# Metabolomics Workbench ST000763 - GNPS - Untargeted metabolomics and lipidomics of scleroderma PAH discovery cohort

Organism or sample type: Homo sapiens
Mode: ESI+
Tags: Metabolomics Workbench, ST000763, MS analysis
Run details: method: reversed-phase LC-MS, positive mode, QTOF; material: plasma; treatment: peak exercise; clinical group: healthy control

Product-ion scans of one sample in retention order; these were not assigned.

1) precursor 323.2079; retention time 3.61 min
> 30 %: 104.992,159.039,240.149,240.179,262.993
10–30 %: 165.062,180.076,239.151,240.133,278.920

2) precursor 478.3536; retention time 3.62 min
> 30 %: 88.077,88.114
≤ 10 %: 279.157,418.184,460.186,461.304

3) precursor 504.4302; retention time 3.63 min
> 30 %: 428.362,446.376,504.423
≤ 10 %: 59.064,88.114,100.113,133.067,164.084,165.090,337.217

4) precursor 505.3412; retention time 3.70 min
> 30 %: 505.334
10–30 %: 59.064,133.063,496.875
≤ 10 %: 134.068,223.096,488.292

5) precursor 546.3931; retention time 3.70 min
> 30 %: 100.113,546.394
10–30 %: 418.165
≤ 10 %: 245.059,417.157,512.346,512.362,529.384,529.420,544.680

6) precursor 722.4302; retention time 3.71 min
> 30 %: 635.330,722.434
10–30 %: 88.114,523.190
≤ 10 %: 88.075,313.149,635.355

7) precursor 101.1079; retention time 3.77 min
> 30 %: 55.059,56.061,59.064,84.091
10–30 %: 83.087

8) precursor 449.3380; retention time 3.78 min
> 30 %: 59.063,449.342
≤ 10 %: 100.117,350.342,366.182,366.212,366.232,407.250

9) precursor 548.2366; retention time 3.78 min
> 30 %: 217.124,291.145,548.236
10–30 %: 159.083,266.999,355.068,531.206
≤ 10 %: 117.036,175.060,175.078

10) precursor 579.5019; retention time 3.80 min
> 30 %: 561.490
10–30 %: 523.199,525.475
≤ 10 %: 100.113,173.130,281.242,302.222,421.351,459.255,467.127

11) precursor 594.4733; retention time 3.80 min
> 30 %: 594.475
10–30 %: 100.112,279.232,559.469,577.483
≤ 10 %: 277.213,495.354,523.447,541.455,577.279

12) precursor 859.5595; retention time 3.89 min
> 30 %: 859.563
≤ 10 %: 100.112,695.436,755.357,760.601,777.391,799.354,799.392,841.556,856.797

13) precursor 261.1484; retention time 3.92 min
> 30 %: 98.976,158.997
10–30 %: 99.980,140.002,141.007,159.032,160.000,160.037,201.060,219.116

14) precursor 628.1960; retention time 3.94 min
> 30 %: 355.071,371.103,628.195
10–30 %: 223.063,267.000,281.052,341.019,429.088,445.121
≤ 10 %: 207.032

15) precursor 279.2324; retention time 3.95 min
> 30 %: 98.976,149.023,158.995,159.032,201.046
10–30 %: 219.054,219.092
≤ 10 %: 88.113,173.049,205.083

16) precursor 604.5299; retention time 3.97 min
> 30 %: 100.112,281.153,324.216,325.201,325.224,587.478
10–30 %: 59.062,133.067,324.192,587.327

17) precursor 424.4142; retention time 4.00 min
> 30 %: 100.114,208.171,239.148,325.284,407.336
10–30 %: 89.060,133.086,177.111,308.262
≤ 10 %: 337.225

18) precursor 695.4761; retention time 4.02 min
> 30 %: 580.536
10–30 %: 219.175,678.447,695.481
≤ 10 %: 353.180,433.114,460.285,489.178,579.537,635.405

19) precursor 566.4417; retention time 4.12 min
> 30 %: 369.350,566.438
10–30 %: 479.377
≤ 10 %: 88.112,100.114,135.114,149.134,161.130,219.210,419.358

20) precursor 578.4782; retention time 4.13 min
> 30 %: 479.372,561.485
10–30 %: 419.350,461.360,543.477
≤ 10 %: 100.112,279.230,280.235,449.364,525.466

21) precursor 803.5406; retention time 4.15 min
> 30 %: 413.266,803.552
≤ 10 %: 59.063,491.397,681.409,743.379,786.518

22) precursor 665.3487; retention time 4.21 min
> 30 %: 665.347
10–30 %: 119.085,133.063,237.163,411.188
≤ 10 %: 279.119,307.119,429.190,605.451,620.289

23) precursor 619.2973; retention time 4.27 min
> 30 %: 619.291
10–30 %: 589.279
≤ 10 %: 117.010,361.145,361.159,417.218,473.271,533.212,563.226,563.256

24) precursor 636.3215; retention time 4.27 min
> 30 %: 619.294
10–30 %: 589.283,636.316
≤ 10 %: 563.238

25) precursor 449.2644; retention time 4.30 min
> 30 %: 59.063,282.279,449.261
10–30 %: 431.390
≤ 10 %: 84.081,238.953,350.337,366.153,388.893,388.935

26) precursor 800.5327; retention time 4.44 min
> 30 %: 782.569
10–30 %: 184.073
≤ 10 %: 392.291,695.507,720.534,740.420

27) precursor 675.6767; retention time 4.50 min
> 30 %: 184.072,338.341,675.676
10–30 %: 185.076,321.315
≤ 10 %: 186.076,303.304

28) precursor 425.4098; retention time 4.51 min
> 30 %: 88.076,88.114,425.415
10–30 %: 326.288,407.257
≤ 10 %: 101.113,325.287,326.263,407.333,408.344

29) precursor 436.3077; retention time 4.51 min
> 30 %: 419.165
10–30 %: 149.023,376.291,391.284
≤ 10 %: 167.035,353.209,363.102,374.261,418.160,419.320

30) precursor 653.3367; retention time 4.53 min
> 30 %: 653.336
10–30 %: 447.169
≤ 10 %: 323.179,391.111,439.129,447.148,591.272,597.108,608.321,612.344

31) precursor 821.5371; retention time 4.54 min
> 30 %: 350.170,786.508
10–30 %: 184.073,568.337,614.416
≤ 10 %: 201.158,219.177,768.509,786.470,804.512

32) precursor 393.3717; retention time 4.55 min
> 30 %: 109.102,149.024,150.027,151.029,393.373
10–30 %: 167.033,168.038,281.165
≤ 10 %: 169.042,280.164

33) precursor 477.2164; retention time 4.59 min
> 30 %: 335.178,361.098,417.160
10–30 %: 223.051,271.206,279.115,305.035
≤ 10 %: 215.143,243.174,477.217

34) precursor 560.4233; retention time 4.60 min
> 30 %: 560.416
10–30 %: 88.113,473.312
≤ 10 %: 88.076,305.136,361.192,417.168,417.257,440.311,473.225

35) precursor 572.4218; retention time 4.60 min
> 30 %: 417.159,572.422
10–30 %: 100.113,335.176,361.193,473.320
≤ 10 %: 271.207,279.119,361.091,473.229

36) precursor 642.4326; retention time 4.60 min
> 30 %: 505.350,625.322,625.411,642.434
10–30 %: 385.297,487.336,512.200,569.259
≤ 10 %: 119.088,513.195

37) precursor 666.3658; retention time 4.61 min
> 30 %: 621.311,666.368
10–30 %: 509.186
≤ 10 %: 335.176,433.155,453.123,565.249

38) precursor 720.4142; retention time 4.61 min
> 30 %: 720.414
10–30 %: 100.114,621.311
≤ 10 %: 55.058,83.087,509.186,565.247,718.113

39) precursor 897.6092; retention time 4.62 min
> 30 %: 621.308,622.308,897.621
10–30 %: 565.267,638.340,639.346,683.216,798.567
≤ 10 %: 277.174,643.289

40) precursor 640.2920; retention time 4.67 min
> 30 %: 623.314
10–30 %: 510.188,511.191,567.253
≤ 10 %: 223.052,336.181,454.126,455.128,566.250,622.313

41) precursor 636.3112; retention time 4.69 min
> 30 %: 621.311
10–30 %: 337.164,509.186,619.294
≤ 10 %: 335.175,509.212,565.254,621.288

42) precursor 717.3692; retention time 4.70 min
> 30 %: 97.077,184.073,717.378
≤ 10 %: 96.043,96.079,621.283,621.306

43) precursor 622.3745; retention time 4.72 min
> 30 %: 509.185,510.188,566.251
10–30 %: 223.051,279.114,335.177,336.181,453.122,454.126,565.248

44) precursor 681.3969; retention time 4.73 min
> 30 %: 509.185,621.309
10–30 %: 565.248
≤ 10 %: 223.052,271.205,279.115,335.178,453.123,622.316

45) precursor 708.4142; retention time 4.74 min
> 30 %: 88.113,621.310
10–30 %: 88.077
≤ 10 %: 509.186,565.249,706.143

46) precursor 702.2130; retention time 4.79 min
> 30 %: 355.070,371.102,429.088,445.118,702.212
10–30 %: 184.073,281.051,341.018,644.299,667.177

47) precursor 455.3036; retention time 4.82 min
> 30 %: 323.226,455.303
10–30 %: 414.273
≤ 10 %: 88.115,100.113,279.179,367.086,395.280,438.428,438.442

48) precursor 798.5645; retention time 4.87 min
> 30 %: 780.553,798.557
10–30 %: 184.073
≤ 10 %: 391.281,738.452,739.467

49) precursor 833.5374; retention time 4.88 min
> 30 %: 833.547
10–30 %: 219.174,816.515
≤ 10 %: 380.183,542.294,598.352,704.390,760.463,770.516,780.540

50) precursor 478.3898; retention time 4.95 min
> 30 %: 88.077,88.113
≤ 10 %: 297.119,391.287,418.156,433.333,460.173

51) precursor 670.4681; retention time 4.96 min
> 30 %: 670.472
10–30 %: 385.297,653.478
≤ 10 %: 239.243,367.293,519.371,533.377,533.490,625.405,653.439

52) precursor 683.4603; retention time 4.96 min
> 30 %: 623.307,623.334
10–30 %: 59.062,264.263,511.195,545.267,610.267,622.284,622.327,623.415

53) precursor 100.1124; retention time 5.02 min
> 30 %: 55.058,83.088,100.114
≤ 10 %: 53.042

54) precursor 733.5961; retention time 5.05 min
> 30 %: 675.541
10–30 %: 184.073,733.593

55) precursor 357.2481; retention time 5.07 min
> 30 %: 162.948,348.248,357.249
10–30 %: 264.270
≤ 10 %: 100.116,143.094,184.070,222.008,222.020,236.234

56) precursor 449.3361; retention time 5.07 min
> 30 %: 59.063,449.336
10–30 %: 350.335
≤ 10 %: 84.084,366.172

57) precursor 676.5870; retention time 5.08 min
> 30 %: 184.073,185.076
10–30 %: 658.537
≤ 10 %: 86.098,125.000,674.387

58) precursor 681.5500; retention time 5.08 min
> 30 %: 681.549
10–30 %: 498.484,622.477
≤ 10 %: 468.472,474.480,509.189,565.264,621.310,639.316,664.444

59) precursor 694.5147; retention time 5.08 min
> 30 %: 694.518
10–30 %: 579.537
≤ 10 %: 280.261,448.780,474.466,492.480,628.401,654.416,664.981,692.295

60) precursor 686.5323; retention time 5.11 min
> 30 %: 184.073,638.453,675.545,686.529
10–30 %: 514.457
≤ 10 %: 474.472,492.482,651.502,676.553

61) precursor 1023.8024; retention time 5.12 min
> 30 %: 675.544,697.526,1023.797
10–30 %: 184.074,518.494,519.489,638.459,1005.645
≤ 10 %: 681.555,698.520

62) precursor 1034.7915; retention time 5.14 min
> 30 %: 697.525,1034.787
10–30 %: 638.451
≤ 10 %: 414.272,514.464,698.513

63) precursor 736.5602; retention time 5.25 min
> 30 %: 678.503,736.553
10–30 %: 184.074
≤ 10 %: 595.467

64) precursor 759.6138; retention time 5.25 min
> 30 %: 701.557
10–30 %: 184.073,759.604

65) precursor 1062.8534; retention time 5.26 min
> 30 %: 701.557,723.537
≤ 10 %: 184.074,664.469,702.561,724.541

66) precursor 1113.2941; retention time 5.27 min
> 30 %: 723.537,1082.294,1113.297
10–30 %: 664.466,724.542
≤ 10 %: 540.478,725.544,802.484,1052.774,1082.805

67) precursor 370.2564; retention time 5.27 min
> 30 %: 361.250,370.259
10–30 %: 162.946,262.252
≤ 10 %: 86.099,100.115,118.922,166.062,184.072,222.026

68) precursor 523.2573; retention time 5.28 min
> 30 %: 159.079,523.260
10–30 %: 215.082
≤ 10 %: 107.049,131.084,141.072,144.057,147.078,159.020,253.126

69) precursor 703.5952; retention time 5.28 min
> 30 %: 184.074,185.077
10–30 %: 186.078
≤ 10 %: 125.000,685.558

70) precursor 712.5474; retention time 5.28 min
> 30 %: 184.073,664.466,701.559
10–30 %: 540.470
≤ 10 %: 500.482,518.498,529.482,653.468,695.503,702.567

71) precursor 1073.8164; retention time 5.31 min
> 30 %: 723.541,1073.819
10–30 %: 664.468
≤ 10 %: 540.480,724.531,724.573,1053.005

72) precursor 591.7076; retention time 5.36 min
> 30 %: 591.716
10–30 %: 100.113
≤ 10 %: 59.064,83.086,101.116,102.129,366.347,491.580,533.333,533.356

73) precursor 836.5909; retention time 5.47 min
> 30 %: 778.536,836.587
10–30 %: 184.073
≤ 10 %: 651.535

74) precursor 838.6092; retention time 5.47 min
> 30 %: 780.553
10–30 %: 184.073,838.605

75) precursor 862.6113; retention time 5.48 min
> 30 %: 804.552
10–30 %: 184.073,862.605

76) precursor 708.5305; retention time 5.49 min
> 30 %: 708.531
≤ 10 %: 88.077,88.113,184.073,227.191,488.489,506.502,567.484,679.006,691.401

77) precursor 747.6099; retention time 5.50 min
> 30 %: 184.074,689.559,747.601
≤ 10 %: 729.588

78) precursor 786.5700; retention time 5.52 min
> 30 %: 184.073,601.520,728.574
10–30 %: 597.481,645.475,645.500,728.527,755.534,768.595
≤ 10 %: 752.546

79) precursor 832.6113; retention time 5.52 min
> 30 %: 774.563
10–30 %: 184.074
≤ 10 %: 222.089,563.351,647.452,676.440,687.484,731.540,750.566,815.448

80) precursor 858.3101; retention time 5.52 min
> 30 %: 100.116,776.494,776.537,800.587,804.554,858.298
10–30 %: 730.554,752.507,755.547
≤ 10 %: 184.066

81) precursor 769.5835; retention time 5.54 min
> 30 %: 184.073,710.425
10–30 %: 586.518
≤ 10 %: 162.956,185.076,310.310,311.314,709.419,710.504,711.537

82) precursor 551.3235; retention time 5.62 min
> 30 %: 383.144,439.204,495.263
10–30 %: 327.080
≤ 10 %: 495.302

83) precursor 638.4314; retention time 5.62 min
> 30 %: 621.310,638.426
10–30 %: 509.184,565.249
≤ 10 %: 88.113,223.053,271.206,279.114,335.176,453.117

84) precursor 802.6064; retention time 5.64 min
> 30 %: 219.174,220.178,785.529
≤ 10 %: 203.144,204.147,619.470,673.404,729.466,743.461,799.990

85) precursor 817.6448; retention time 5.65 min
> 30 %: 730.536,759.566
10–30 %: 184.073,219.175,688.397,744.461
≤ 10 %: 364.184,526.290,576.269,632.329

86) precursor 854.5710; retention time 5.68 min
> 30 %: 577.519,854.567
10–30 %: 184.073
≤ 10 %: 794.498,837.548

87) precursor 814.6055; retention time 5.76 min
> 30 %: 756.554
10–30 %: 184.073,814.604

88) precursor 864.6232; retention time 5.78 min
> 30 %: 806.570,846.622,864.627
10–30 %: 184.074,521.510,522.513,781.555
≤ 10 %: 264.270,265.273,520.510

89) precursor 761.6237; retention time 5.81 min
> 30 %: 703.575
10–30 %: 184.073

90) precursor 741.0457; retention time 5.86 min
> 30 %: 184.075,703.575,725.558
10–30 %: 542.491,595.468,666.486,719.462,741.056
≤ 10 %: 599.491,726.570

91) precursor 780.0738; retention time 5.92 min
> 30 %: 184.074
10–30 %: 596.476
≤ 10 %: 597.490,720.467

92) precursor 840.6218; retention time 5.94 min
> 30 %: 782.568
10–30 %: 184.073,840.611

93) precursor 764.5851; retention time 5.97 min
> 30 %: 623.503
10–30 %: 184.074,706.537
≤ 10 %: 337.274,579.535

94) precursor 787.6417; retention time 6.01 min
> 30 %: 184.073,729.593
≤ 10 %: 185.077,186.080,599.494,646.499,727.573,728.483,785.069

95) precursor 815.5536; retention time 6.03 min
> 30 %: 806.570,807.574
10–30 %: 184.074,732.551
≤ 10 %: 628.541,629.549,630.547,674.517,757.557,808.577

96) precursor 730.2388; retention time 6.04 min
> 30 %: 184.073
10–30 %: 185.077
≤ 10 %: 125.001,712.583,727.576

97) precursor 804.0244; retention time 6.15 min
> 30 %: 184.074,621.485,745.478,758.567,782.570,783.571
10–30 %: 784.565
≤ 10 %: 185.081,599.490,784.591

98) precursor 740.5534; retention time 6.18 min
> 30 %: 599.504,740.552
10–30 %: 184.074
≤ 10 %: 339.286

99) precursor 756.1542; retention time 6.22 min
> 30 %: 184.074
≤ 10 %: 125.003,185.077

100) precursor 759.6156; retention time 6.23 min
> 30 %: 184.073,185.075
10–30 %: 125.000,757.150
≤ 10 %: 86.098,184.856,184.962,496.340,497.343,576.507
